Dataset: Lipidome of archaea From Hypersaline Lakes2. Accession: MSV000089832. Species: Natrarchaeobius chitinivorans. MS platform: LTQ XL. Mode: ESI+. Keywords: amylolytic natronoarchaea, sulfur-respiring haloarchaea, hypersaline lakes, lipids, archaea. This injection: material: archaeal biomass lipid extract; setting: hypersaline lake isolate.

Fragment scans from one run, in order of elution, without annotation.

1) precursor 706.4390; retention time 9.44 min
327.071   16
412.870   16
431.215   19
499.081   23
517.224   17
584.985   28
603.215   34
670.907   20
689.151   100
690.245   28

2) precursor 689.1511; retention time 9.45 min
240.980   16
326.897   41
345.242   28
412.847   31
431.206   45
498.953   73
517.290   40
585.016   91
603.212   100
671.027   39

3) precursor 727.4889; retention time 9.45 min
383.280   25
469.271   69
470.283   19
471.284   8
555.265   82
556.257   24
557.413   7
641.340   100
642.285   32
643.376   14

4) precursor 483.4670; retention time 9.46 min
283.321   10
383.284   2
463.400   2
465.427   100
466.452   28
467.520   8
481.368   2

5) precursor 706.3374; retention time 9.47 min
326.844   18
412.932   15
431.181   19
498.984   23
517.204   17
584.934   31
603.265   33
670.989   17
689.192   100
690.278   27

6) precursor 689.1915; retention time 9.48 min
326.834   35
345.165   30
412.917   43
431.221   51
498.907   95
517.182   45
584.378   23
585.080   87
603.173   100
670.998   58

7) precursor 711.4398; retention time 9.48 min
281.230   10
367.242   38
453.249   75
454.329   19
539.282   72
540.289   21
625.413   100
626.397   28
627.439   6
692.323   9

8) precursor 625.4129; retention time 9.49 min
281.300   13
282.202   3
367.300   80
368.412   6
453.351   51
454.445   8
539.233   53
540.382   10
625.409   100

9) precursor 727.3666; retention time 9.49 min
383.187   14
469.243   34
470.235   5
555.338   33
556.417   9
641.318   44
642.409   15
643.410   5
725.685   3
727.359   100

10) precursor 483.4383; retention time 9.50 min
283.195   8
465.383   100
466.396   32
467.391   6
481.408   3

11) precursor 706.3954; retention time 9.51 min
327.001   16
345.180   15
412.974   14
431.169   22
498.970   25
585.039   25
603.315   36
670.966   19
689.181   100
690.224   28

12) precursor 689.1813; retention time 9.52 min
327.143   23
345.183   29
413.014   31
431.190   46
498.987   64
517.242   37
584.395   25
585.028   74
603.283   100
671.147   51

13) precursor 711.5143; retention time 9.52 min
281.212   9
367.136   37
368.297   9
453.301   83
454.312   17
539.386   71
540.366   16
625.330   100
626.362   36
692.376   9

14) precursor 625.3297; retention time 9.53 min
281.209   4
367.217   52
368.196   4
369.182   3
453.390   100
454.337   7
539.454   54
540.320   12

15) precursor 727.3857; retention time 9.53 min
383.213   28
469.249   73
470.330   17
555.251   67
556.371   18
641.286   100
642.333   32
643.261   10
709.385   7
725.529   12

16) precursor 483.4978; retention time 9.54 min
283.251   7
465.343   100
466.461   29
467.465   6
481.476   4

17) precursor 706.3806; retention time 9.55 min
326.939   15
413.066   20
431.245   21
498.991   26
517.173   16
585.090   21
603.237   37
670.996   18
689.218   100
690.196   30

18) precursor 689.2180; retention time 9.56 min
240.864   14
326.938   31
345.201   21
412.966   35
431.190   45
498.816   70
517.283   39
584.987   77
603.261   100
671.034   50

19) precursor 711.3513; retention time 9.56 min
281.172   9
367.229   44
453.285   92
454.283   18
539.370   73
540.484   21
625.323   100
626.324   29
692.214   11
709.432   10

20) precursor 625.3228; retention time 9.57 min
281.166   18
299.331   3
367.239   40
368.097   5
453.389   47
454.357   6
455.378   6
539.284   100
540.066   10
541.408   2

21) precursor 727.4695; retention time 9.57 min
383.236   31
469.338   73
470.355   19
471.312   7
555.300   72
556.294   19
641.234   100
642.301   31
643.509   13
725.566   22

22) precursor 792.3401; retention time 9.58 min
326.860   39
406.469   38
412.943   36
431.137   44
499.037   41
585.026   45
670.985   44
689.273   41
757.703   36
775.099   100

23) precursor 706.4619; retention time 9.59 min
326.962   15
412.846   18
431.197   18
498.958   24
517.195   18
584.873   24
603.247   31
671.030   17
689.190   100
690.217   26

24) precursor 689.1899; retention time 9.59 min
327.068   26
345.163   26
412.873   37
431.144   41
498.905   56
517.263   36
584.392   19
585.077   67
603.197   100
670.983   58

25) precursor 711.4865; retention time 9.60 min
281.127   8
367.197   33
453.216   71
454.322   13
539.372   65
540.442   14
625.361   100
626.396   23
692.223   14
709.562   12

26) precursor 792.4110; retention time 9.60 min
326.946   38
431.132   41
498.849   57
517.139   38
584.974   51
671.135   38
689.253   38
757.653   54
775.163   100
776.190   30

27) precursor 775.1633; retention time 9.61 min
326.974   29
345.132   28
431.221   41
498.794   34
517.271   45
584.857   90
603.335   52
670.950   100
689.207   79
757.064   39

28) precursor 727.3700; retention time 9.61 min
383.107   35
469.258   70
470.262   16
555.331   82
556.302   22
641.330   100
642.452   28
643.533   14
709.637   12
725.639   27

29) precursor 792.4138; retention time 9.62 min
327.053   30
431.163   39
498.859   42
517.216   38
585.075   43
603.228   28
671.010   43
689.172   38
775.146   100
776.298   28

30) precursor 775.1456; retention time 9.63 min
412.671   34
431.241   38
498.347   35
499.090   35
517.195   64
584.830   77
603.254   48
671.008   100
689.170   95
756.862   41
